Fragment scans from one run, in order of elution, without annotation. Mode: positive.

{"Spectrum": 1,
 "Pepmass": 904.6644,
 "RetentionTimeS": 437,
 "masses": [224.1494, 225.1510, 262.1263, 263.1338, 311.2467, 355.0568, 376.2022, 474.2857, 503.3077, 504.3105, 537.2457, 538.2552, 539.2564, 550.4048, 559.2720, 565.2396, 566.2472, 581.2710, 593.2361, 606.2484, 607.2549, 616.3900, 617.3917, 618.3982, 623.2463, 624.2583, 625.2661, 626.2712, 627.2687, 631.0708, 633.3022, 634.3079, 791.5836, 885.5550, 886.5489, 904.6641],
 "heights": [60, 11, 16, 14, 29, 14, 32, 9, 25, 13, 14, 28, 11, 12, 15, 27, 10, 14, 11, 8, 22, 59, 36, 11, 9, 12, 86, 24, 9, 11, 32, 20, 13, 32, 9, 999]}

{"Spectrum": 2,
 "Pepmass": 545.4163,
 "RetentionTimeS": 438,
 "masses": [191.0853, 192.0885, 209.0971, 223.1139, 267.1067, 545.4160],
 "heights": [999, 120, 20, 28, 40, 111]}

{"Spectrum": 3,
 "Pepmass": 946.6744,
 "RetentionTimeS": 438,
 "masses": [181.0172, 224.1473, 225.0443, 262.1266, 263.1261, 307.1278, 355.2634, 376.2046, 377.2116, 406.2196, 429.0851, 503.3095, 504.3178, 616.3935, 617.3971, 618.3972, 633.3083, 634.4109, 694.3735, 706.5041, 833.5959, 901.6694, 942.6959, 944.6935, 946.6754],
 "heights": [14, 34, 11, 68, 9, 9, 9, 63, 20, 9, 21, 51, 18, 82, 29, 10, 13, 9, 9, 13, 21, 10, 9, 37, 999]}

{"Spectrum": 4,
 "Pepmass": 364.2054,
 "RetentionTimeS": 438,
 "masses": [134.9904, 167.9727, 168.9751, 169.9690, 247.1223, 249.1012, 284.2855, 305.1245, 364.2045],
 "heights": [29, 999, 116, 74, 21, 23, 24, 29, 106]}

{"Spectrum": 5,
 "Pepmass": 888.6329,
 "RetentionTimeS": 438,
 "masses": [224.1483, 392.1960, 395.2468, 519.3013, 531.2366, 549.2452, 559.2345, 591.2602, 592.2631, 593.2707, 608.2636, 609.2712, 610.2729, 632.3878, 633.3911, 634.3934, 869.5612, 888.6385],
 "heights": [28, 27, 26, 22, 48, 32, 31, 402, 153, 29, 54, 161, 80, 999, 368, 86, 43, 35]}

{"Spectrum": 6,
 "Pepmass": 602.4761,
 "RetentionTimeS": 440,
 "masses": [98.0314, 116.0437, 291.1818, 359.2117, 374.2588, 375.2631, 376.2658, 583.4722, 599.5276, 600.5494, 602.4771],
 "heights": [37, 192, 23, 44, 999, 261, 25, 28, 42, 30, 117]}

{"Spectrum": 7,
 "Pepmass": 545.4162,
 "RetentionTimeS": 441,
 "masses": [191.0856, 192.0890, 209.0971, 223.1143, 267.1072, 542.5630, 545.4165],
 "heights": [999, 121, 24, 31, 34, 30, 116]}

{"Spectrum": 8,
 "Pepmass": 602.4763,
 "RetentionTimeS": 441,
 "masses": [98.0307, 116.0442, 352.2755, 359.2122, 374.2589, 375.2629, 376.2672, 599.5375, 602.4778],
 "heights": [53, 187, 24, 30, 999, 220, 23, 26, 122]}

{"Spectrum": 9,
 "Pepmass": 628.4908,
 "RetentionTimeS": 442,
 "masses": [98.0307, 116.0434, 138.0295, 352.2751, 355.0605, 374.2593, 375.2629, 376.2649, 625.5013, 626.5050, 628.4935],
 "heights": [52, 175, 24, 26, 21, 999, 254, 25, 229, 101, 109]}

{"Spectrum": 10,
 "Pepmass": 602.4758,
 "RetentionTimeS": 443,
 "masses": [98.0308, 116.0441, 359.2106, 374.2589, 375.2632, 376.2665, 602.4777],
 "heights": [63, 219, 50, 999, 214, 33, 122]}

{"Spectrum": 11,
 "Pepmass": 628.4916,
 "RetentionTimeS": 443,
 "masses": [98.0308, 116.0438, 374.2591, 375.2614, 376.2646, 625.5026, 626.5056, 628.4911],
 "heights": [31, 203, 999, 248, 41, 192, 70, 111]}

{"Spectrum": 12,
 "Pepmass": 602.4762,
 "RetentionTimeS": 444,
 "masses": [98.0304, 116.0437, 352.2774, 359.2102, 374.2588, 375.2631, 376.2669, 602.4766],
 "heights": [46, 199, 26, 75, 999, 262, 40, 100]}

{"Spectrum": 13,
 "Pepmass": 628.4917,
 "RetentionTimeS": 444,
 "masses": [98.0307, 116.0434, 352.2757, 374.2590, 375.2627, 376.2662, 625.5002, 626.5057, 628.4895],
 "heights": [40, 165, 21, 999, 272, 28, 101, 58, 117]}

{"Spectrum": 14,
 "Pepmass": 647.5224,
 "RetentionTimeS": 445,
 "masses": [98.0303, 116.0437, 179.0839, 193.1004, 207.1185, 221.1363, 233.1704, 235.1157, 235.1508, 249.1328, 263.1482, 277.1656, 278.1732, 290.2329, 291.1805, 291.2390, 319.2154, 320.2217, 321.2238, 335.2089, 337.2245, 346.2624, 347.2674, 352.2132, 352.2745, 367.2361, 372.2412, 390.2537, 391.2569, 559.2659, 629.5103, 630.5111, 644.5179, 644.5649, 645.5145, 647.5212],
 "heights": [121, 394, 146, 192, 256, 253, 263, 182, 145, 117, 110, 150, 208, 443, 331, 114, 510, 564, 119, 170, 576, 749, 154, 190, 112, 435, 125, 999, 206, 129, 282, 168, 170, 107, 217, 654]}

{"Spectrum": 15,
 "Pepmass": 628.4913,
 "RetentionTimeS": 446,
 "masses": [98.0310, 116.0438, 374.2590, 375.2627, 376.2668, 625.5018, 626.5045, 628.4916],
 "heights": [45, 164, 999, 217, 28, 73, 35, 80]}

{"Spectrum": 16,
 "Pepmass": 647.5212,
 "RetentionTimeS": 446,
 "masses": [116.0434, 179.0851, 193.1017, 207.0826, 207.1184, 221.1350, 233.1718, 249.1311, 264.1524, 268.2509, 277.1639, 278.1701, 279.1452, 290.2335, 291.1820, 291.2398, 319.2134, 320.2227, 335.2107, 337.2260, 346.2625, 347.2666, 349.2241, 350.2285, 352.2142, 352.2757, 367.2392, 372.2428, 379.2357, 390.2543, 391.2593, 629.5155, 630.5154, 644.5217, 645.4976, 647.5202],
 "heights": [247, 118, 160, 135, 533, 515, 186, 165, 156, 116, 266, 208, 116, 584, 440, 162, 702, 595, 354, 565, 696, 174, 243, 133, 124, 133, 404, 220, 158, 999, 248, 483, 187, 316, 144, 895]}

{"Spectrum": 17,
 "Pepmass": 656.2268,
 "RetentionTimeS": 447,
 "masses": [163.0389, 181.0519, 223.0471, 237.0641, 238.0658, 239.0626, 311.0876],
 "heights": [27, 32, 22, 999, 220, 108, 57]}

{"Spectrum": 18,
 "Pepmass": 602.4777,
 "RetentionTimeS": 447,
 "masses": [109.0728, 116.0421, 123.0147, 123.0912, 132.0405, 155.0462, 195.0792, 223.0472, 237.0957, 273.1695, 291.1772, 293.1663, 317.3074, 322.3049, 333.1946, 352.2760, 352.3122, 359.2117, 360.2154, 374.2600, 375.2684, 499.3722, 569.4478, 570.4580, 583.4655, 584.4760, 585.4783, 599.4159, 599.4677, 599.5129, 599.6357, 600.4933, 600.5586, 602.4822],
 "heights": [44, 46, 45, 81, 53, 40, 67, 41, 59, 147, 158, 40, 48, 131, 80, 84, 54, 999, 181, 510, 98, 75, 46, 79, 164, 42, 40, 47, 159, 176, 48, 101, 180, 261]}

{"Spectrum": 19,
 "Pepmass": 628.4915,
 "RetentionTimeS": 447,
 "masses": [98.0304, 116.0437, 355.0612, 374.2592, 375.2626, 376.2639, 625.5010, 626.5068, 628.4916],
 "heights": [53, 174, 21, 999, 256, 27, 65, 35, 82]}

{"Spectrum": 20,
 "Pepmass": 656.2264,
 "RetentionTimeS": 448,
 "masses": [163.0385, 181.0510, 237.0640, 238.0651, 239.0622, 311.0876],
 "heights": [28, 25, 999, 198, 102, 64]}

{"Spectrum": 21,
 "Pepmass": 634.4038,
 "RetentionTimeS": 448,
 "masses": [123.0132, 124.9959, 156.1166, 177.0689, 224.1471, 225.1511, 239.0746, 240.0768, 246.1338, 264.1433, 268.2486, 277.1786, 348.1702, 352.1643, 355.2495, 366.1811, 367.1863, 368.1869, 375.2587, 376.2681, 377.2295, 377.2657, 479.2684, 480.2714, 532.3677, 559.2687, 560.2733, 593.2762, 619.2889, 631.4928, 631.5663, 632.1448, 632.5197, 634.4038],
 "heights": [22, 26, 15, 15, 135, 17, 412, 79, 41, 29, 19, 14, 16, 20, 37, 370, 93, 26, 15, 38, 17, 23, 219, 50, 20, 26, 16, 26, 24, 65, 20, 23, 43, 999]}

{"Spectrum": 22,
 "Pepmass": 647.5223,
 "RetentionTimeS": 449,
 "masses": [123.0166, 165.0673, 179.0852, 193.1013, 207.1185, 208.1232, 221.1342, 222.1410, 233.1716, 235.1504, 237.1288, 249.1312, 250.1382, 263.1479, 264.1559, 277.1651, 278.1722, 290.2343, 291.1819, 319.2137, 320.2223, 321.2230, 335.2087, 337.2256, 338.2302, 346.2643, 349.2269, 350.2303, 352.2161, 367.2375, 379.2365, 390.2567, 629.5131, 630.5146, 645.5150, 647.5198],
 "heights": [137, 136, 500, 335, 688, 160, 754, 208, 432, 247, 146, 309, 131, 374, 326, 366, 307, 419, 467, 879, 999, 155, 377, 994, 262, 190, 257, 131, 170, 564, 171, 361, 510, 246, 180, 899]}

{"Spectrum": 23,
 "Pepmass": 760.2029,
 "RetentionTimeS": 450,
 "masses": [73.0136, 149.0226, 167.0336, 207.0149, 223.0473, 224.0485, 225.0270, 226.0274, 227.0257, 266.9870, 281.0395, 282.0423, 283.0360, 284.9971, 285.9995, 286.9960, 297.0709, 298.0733, 299.0504, 300.0514, 301.0479, 341.0069, 355.0617, 356.0617, 357.0604, 358.0576, 359.0206, 360.0212, 361.0166, 371.0937, 372.0930, 373.0886, 429.0823, 430.0846, 431.0819, 445.1107],
 "heights": [49, 32, 55, 52, 620, 157, 220, 47, 32, 90, 196, 28, 39, 234, 57, 54, 122, 39, 688, 171, 116, 65, 999, 367, 244, 46, 262, 70, 35, 395, 139, 100, 221, 72, 49, 50]}

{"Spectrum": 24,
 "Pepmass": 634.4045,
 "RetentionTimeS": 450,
 "masses": [116.0432, 148.0890, 156.1156, 196.1527, 197.0601, 224.1479, 237.0925, 239.0742, 240.0779, 241.0811, 246.1310, 247.1344, 251.1132, 264.1454, 289.2046, 295.1354, 355.2532, 366.1812, 367.1844, 368.1864, 377.2366, 469.1974, 479.2708, 480.2744, 559.2379, 559.2743, 560.2838, 593.2755, 619.2854, 620.3032, 631.1335, 631.4936, 632.1287, 632.4498, 632.5339, 634.4044],
 "heights": [15, 18, 67, 24, 18, 155, 18, 551, 51, 22, 76, 18, 16, 23, 17, 15, 40, 491, 87, 16, 16, 15, 259, 53, 16, 26, 17, 20, 25, 16, 22, 60, 33, 26, 36, 999]}

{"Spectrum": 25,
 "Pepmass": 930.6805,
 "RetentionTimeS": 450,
 "masses": [192.1174, 204.1200, 206.1342, 239.0710, 304.1787, 308.1341, 319.2231, 334.1769, 366.1700, 376.2010, 378.2426, 390.2398, 417.2652, 418.2706, 422.2313, 445.2996, 465.2593, 531.3385, 544.3690, 547.3231, 559.3910, 602.3760, 603.3854, 604.3874, 618.3692, 620.3896, 621.3905, 632.3928, 635.3770, 636.3737, 650.3994, 688.4285, 912.6689, 913.6736, 928.6628, 930.6791],
 "heights": [78, 58, 52, 51, 51, 76, 65, 116, 106, 54, 52, 51, 295, 96, 74, 172, 52, 144, 127, 49, 77, 325, 136, 65, 120, 141, 77, 135, 268, 100, 96, 62, 72, 58, 326, 999]}

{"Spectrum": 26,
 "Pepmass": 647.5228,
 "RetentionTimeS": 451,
 "masses": [149.0686, 165.0667, 179.0838, 193.1018, 194.1066, 207.1180, 221.1345, 222.1413, 233.1727, 235.1528, 237.1298, 249.1315, 250.1393, 263.1478, 264.1541, 268.2485, 277.1632, 278.1728, 279.1451, 290.2336, 291.1794, 293.1612, 319.2153, 320.2209, 321.2241, 335.2104, 337.2268, 338.2279, 349.2270, 367.2379, 368.2406, 608.4205, 629.5125, 630.5171, 645.5070, 647.5225],
 "heights": [148, 222, 277, 300, 161, 503, 493, 155, 293, 230, 166, 271, 195, 357, 193, 138, 320, 301, 128, 125, 269, 206, 949, 916, 214, 339, 999, 249, 316, 712, 125, 175, 670, 202, 195, 943]}

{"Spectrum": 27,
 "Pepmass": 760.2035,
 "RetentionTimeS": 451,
 "masses": [73.0136, 149.0214, 207.0159, 223.0472, 224.0472, 225.0280, 226.0287, 227.0251, 266.9856, 281.0385, 282.0399, 284.9980, 285.9983, 286.9971, 297.0703, 298.0699, 299.0503, 300.0528, 301.0481, 303.0089, 341.0091, 355.0614, 356.0619, 357.0604, 358.0582, 359.0208, 360.0214, 361.0181, 371.0932, 372.0941, 373.0868, 415.0322, 429.0837, 430.0846, 431.0801, 445.1155],
 "heights": [45, 38, 37, 589, 116, 197, 25, 26, 68, 141, 48, 224, 48, 44, 126, 50, 579, 160, 92, 31, 75, 999, 309, 182, 51, 201, 54, 43, 319, 95, 86, 26, 195, 82, 57, 38]}

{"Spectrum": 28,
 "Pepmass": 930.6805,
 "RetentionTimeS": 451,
 "masses": [192.1163, 204.1180, 224.0729, 248.1505, 262.1281, 291.1663, 308.1346, 319.2260, 334.1764, 352.1635, 366.1686, 376.2010, 378.2427, 390.2427, 417.2666, 418.2708, 422.2313, 445.2985, 505.3239, 531.3388, 544.3723, 545.3752, 559.3962, 588.3577, 602.3766, 603.3804, 604.3832, 618.3749, 620.3875, 632.3906, 635.3735, 636.3779, 650.3986, 688.4142, 928.6646, 930.6789],
 "heights": [70, 42, 41, 40, 63, 39, 105, 86, 100, 52, 110, 39, 45, 54, 274, 90, 54, 167, 43, 142, 122, 60, 73, 47, 320, 223, 54, 94, 132, 100, 189, 83, 88, 67, 199, 999]}

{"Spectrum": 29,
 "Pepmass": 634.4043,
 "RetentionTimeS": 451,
 "masses": [100.0833, 123.0153, 124.9949, 156.1143, 159.0944, 224.1482, 225.1494, 239.0741, 240.0810, 246.1313, 263.1434, 264.1423, 289.2035, 326.1907, 329.1464, 355.2528, 366.1812, 367.1837, 368.1853, 374.2566, 375.2571, 377.2300, 380.3884, 479.2679, 480.2738, 481.2859, 559.2681, 619.3016, 631.1335, 631.4912, 631.5393, 631.5941, 632.3937, 632.4893, 632.6110, 634.4047],
 "heights": [13, 15, 12, 27, 14, 140, 29, 503, 48, 42, 13, 22, 13, 14, 25, 26, 422, 61, 13, 16, 15, 16, 12, 272, 84, 12, 32, 15, 12, 42, 27, 15, 19, 27, 35, 999]}

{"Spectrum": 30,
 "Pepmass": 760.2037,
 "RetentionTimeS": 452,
 "masses": [73.0136, 91.0269, 167.0354, 207.0148, 223.0473, 224.0491, 225.0281, 226.0282, 266.9854, 281.0383, 282.0388, 283.0356, 284.9976, 285.9979, 286.9982, 297.0714, 298.0711, 299.0500, 300.0509, 301.0481, 303.0086, 341.0095, 355.0616, 356.0626, 357.0597, 358.0586, 359.0196, 360.0211, 361.0193, 371.0938, 372.0945, 373.0869, 429.0841, 430.0842, 431.0829, 445.1125],
 "heights": [58, 31, 42, 40, 615, 116, 265, 49, 75, 170, 58, 37, 241, 56, 42, 123, 39, 690, 155, 93, 32, 55, 999, 349, 185, 34, 222, 74, 31, 334, 122, 85, 159, 80, 43, 38]}

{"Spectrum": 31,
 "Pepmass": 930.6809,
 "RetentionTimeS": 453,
 "masses": [192.1174, 204.1181, 206.1322, 262.1284, 264.1418, 308.1365, 319.2253, 334.1768, 352.1622, 366.1693, 378.2402, 417.2678, 418.2731, 422.2319, 445.2979, 446.2986, 505.3245, 531.3412, 544.3716, 545.3709, 547.3177, 559.3895, 602.3781, 603.3826, 604.3859, 618.3716, 620.3870, 621.3910, 632.3868, 635.3737, 636.3790, 650.4002, 688.4158, 912.6684, 928.6635, 930.6783],
 "heights": [74, 52, 59, 41, 42, 50, 74, 92, 53, 85, 48, 232, 67, 53, 132, 44, 61, 128, 123, 46, 41, 54, 305, 182, 58, 118, 126, 55, 72, 243, 118, 82, 40, 73, 124, 999]}

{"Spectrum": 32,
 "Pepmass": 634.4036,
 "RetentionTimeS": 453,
 "masses": [135.0577, 148.0879, 156.1152, 181.0652, 197.0594, 223.0778, 224.1498, 225.1532, 239.0738, 240.0764, 246.1333, 265.1455, 268.2440, 326.1900, 348.1658, 355.2469, 366.1818, 367.1844, 368.1875, 377.2379, 379.2148, 380.3824, 479.2699, 480.2729, 481.2811, 530.3668, 533.2554, 559.2640, 587.2751, 593.2751, 619.2949, 631.4829, 631.5172, 632.3903, 632.5306, 634.4047],
 "heights": [13, 14, 32, 13, 16, 16, 128, 21, 475, 68, 55, 14, 15, 24, 15, 18, 468, 139, 20, 15, 15, 15, 252, 50, 13, 14, 13, 27, 17, 20, 20, 40, 48, 23, 31, 999]}

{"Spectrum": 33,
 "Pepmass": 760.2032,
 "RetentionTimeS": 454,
 "masses": [73.0138, 149.0215, 167.0356, 207.0151, 223.0472, 224.0481, 225.0281, 226.0271, 266.9870, 281.0386, 282.0385, 284.9973, 285.9991, 286.9958, 297.0708, 299.0507, 300.0511, 301.0494, 303.0095, 341.0074, 342.0074, 355.0609, 356.0622, 357.0604, 358.0595, 359.0206, 360.0209, 361.0188, 371.0930, 372.0938, 373.0858, 374.0864, 429.0829, 430.0813, 431.0815, 445.1130],
 "heights": [50, 33, 35, 33, 547, 112, 227, 40, 75, 154, 43, 233, 61, 30, 101, 625, 156, 80, 32, 50, 24, 999, 324, 181, 45, 227, 59, 43, 297, 86, 85, 30, 190, 71, 37, 25]}

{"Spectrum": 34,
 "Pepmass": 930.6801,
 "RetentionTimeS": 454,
 "masses": [192.1163, 206.1329, 262.1294, 264.1414, 308.1342, 319.2266, 334.1753, 352.1675, 366.1697, 376.2090, 378.2410, 390.2422, 417.2664, 418.2693, 422.2336, 431.2843, 445.2978, 446.3032, 531.3384, 544.3716, 545.3671, 559.3939, 602.3759, 603.3840, 604.3876, 618.3744, 620.3906, 632.3895, 635.3740, 636.3759, 650.3956, 688.4134, 912.6721, 913.6720, 928.6779, 930.6794],
 "heights": [51, 74, 52, 58, 60, 114, 105, 46, 96, 50, 101, 58, 308, 84, 74, 49, 130, 56, 143, 185, 59, 104, 317, 196, 86, 104, 98, 135, 241, 97, 111, 56, 75, 47, 56, 999]}

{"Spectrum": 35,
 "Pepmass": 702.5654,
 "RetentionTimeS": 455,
 "masses": [148.0484, 158.0968, 164.0838, 178.0983, 195.0696, 220.1514, 246.1678, 248.1828, 274.2014, 275.1892, 290.2356, 299.0517, 316.2527, 320.2110, 331.2778, 355.0654, 355.2733, 360.2422, 373.2517, 374.2600, 375.2657, 376.2709, 390.2546, 391.2589, 392.2699, 407.2588, 408.2637, 434.2790, 435.2892, 684.5568, 685.5585, 699.5684, 700.5491, 700.5752, 700.6230, 702.5649],
 "heights": [71, 46, 143, 47, 59, 159, 128, 65, 45, 56, 153, 64, 82, 42, 59, 70, 79, 78, 75, 686, 776, 173, 115, 48, 110, 606, 142, 144, 48, 112, 89, 116, 81, 85, 85, 999]}

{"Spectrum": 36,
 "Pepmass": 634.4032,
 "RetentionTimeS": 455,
 "masses": [95.0546, 100.0817, 123.0142, 124.9936, 156.1192, 181.0658, 197.0618, 224.1485, 225.1505, 239.0745, 240.0780, 246.1318, 255.2171, 264.1426, 268.2511, 355.2531, 366.1806, 367.1829, 368.1889, 377.2378, 379.2153, 380.3809, 479.2695, 480.2744, 532.3777, 559.2675, 587.2608, 593.2734, 619.2922, 620.2979, 631.4518, 631.5113, 631.5698, 632.5177, 634.4050],
 "heights": [16, 15, 15, 19, 22, 13, 19, 138, 11, 495, 50, 42, 23, 26, 18, 31, 403, 91, 31, 18, 16, 13, 179, 57, 11, 27, 21, 16, 22, 18, 12, 48, 23, 30, 999]}

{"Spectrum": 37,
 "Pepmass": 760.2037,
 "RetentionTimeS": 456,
 "masses": [73.0136, 149.0226, 167.0336, 207.0148, 223.0473, 224.0486, 225.0271, 226.0287, 227.0227, 266.9872, 268.9693, 281.0388, 282.0393, 283.0308, 284.9980, 285.9984, 286.9980, 297.0705, 299.0509, 300.0515, 301.0487, 303.0080, 341.0092, 355.0610, 356.0623, 357.0598, 358.0587, 359.0207, 360.0198, 361.0192, 371.0932, 372.0934, 373.0857, 429.0837, 430.0832, 431.0818],
 "heights": [57, 28, 36, 37, 643, 94, 218, 41, 34, 73, 25, 201, 30, 23, 265, 54, 42, 112, 625, 156, 80, 39, 53, 999, 353, 221, 51, 190, 59, 46, 294, 89, 94, 165, 74, 36]}

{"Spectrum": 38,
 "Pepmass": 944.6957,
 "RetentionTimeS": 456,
 "masses": [204.1183, 206.1342, 224.1486, 305.1855, 308.1371, 333.2420, 334.1761, 337.1760, 366.1741, 376.2017, 392.2539, 422.2330, 431.2832, 432.2874, 459.3151, 460.3207, 479.2660, 544.3682, 545.3551, 558.3871, 561.3341, 573.4127, 616.3957, 617.4006, 632.3901, 634.4011, 635.4083, 646.4065, 649.3904, 650.3934, 664.4136, 665.4153, 702.4272, 926.6801, 942.6812, 944.6960],
 "heights": [75, 70, 61, 39, 77, 47, 105, 38, 120, 60, 51, 74, 178, 57, 96, 39, 51, 74, 72, 76, 35, 61, 236, 153, 71, 498, 169, 56, 133, 65, 58, 39, 55, 42, 44, 999]}

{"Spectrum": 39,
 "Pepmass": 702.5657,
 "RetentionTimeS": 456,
 "masses": [134.0319, 148.0504, 164.0838, 167.0345, 176.0846, 178.1017, 220.1508, 246.1687, 247.1722, 248.1827, 263.1841, 290.2328, 299.0519, 316.2486, 332.2472, 355.0575, 360.2487, 373.2534, 374.2593, 375.2659, 376.2723, 390.2549, 391.2573, 392.2712, 393.2724, 407.2576, 408.2601, 434.2850, 435.2820, 645.3726, 684.5569, 685.5555, 699.5760, 700.5759, 700.6241, 702.5651],
 "heights": [48, 134, 68, 45, 42, 40, 74, 179, 60, 63, 36, 110, 44, 76, 46, 49, 57, 46, 578, 620, 100, 129, 44, 77, 41, 416, 117, 100, 36, 36, 81, 63, 101, 63, 54, 999]}

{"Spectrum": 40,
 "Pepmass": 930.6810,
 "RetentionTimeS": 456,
 "masses": [206.1348, 219.1436, 262.1258, 263.1583, 304.1776, 308.1330, 319.2259, 334.1781, 352.1641, 366.1707, 378.2374, 417.2664, 431.2842, 432.2822, 445.2976, 489.2881, 530.3533, 531.3459, 544.3706, 545.3686, 559.3917, 602.3772, 603.3822, 604.3859, 618.3752, 619.3723, 620.3886, 621.3942, 632.3909, 635.3755, 636.3806, 650.3965, 688.4129, 912.6819, 928.6882, 930.6807],
 "heights": [85, 49, 40, 43, 66, 68, 149, 87, 65, 59, 54, 69, 103, 43, 108, 65, 40, 79, 142, 77, 45, 308, 203, 40, 143, 43, 154, 81, 89, 236, 45, 99, 82, 50, 72, 999]}

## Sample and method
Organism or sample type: Moorena bouillonii
Acquired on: impact HD
Study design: Crude extracts of field-collected -cultured Moorena bouillonii and related Lyngbya cyanobacteria from many tropical sites were profiled by LC-MS/MS for molecular networking. Samples include QC and analysis blanks; sites include shrimp-associated and non-associated collections.
Sample: extract: dichloromethane-methanol (2:1); setting: Lakshadweep Islands; shrimp association: shrimp; latitude and longitude as deposited: 10.55 N, 72.62 E; material: cyanobacterial biomass
Project: Moorena bouillonii extracts
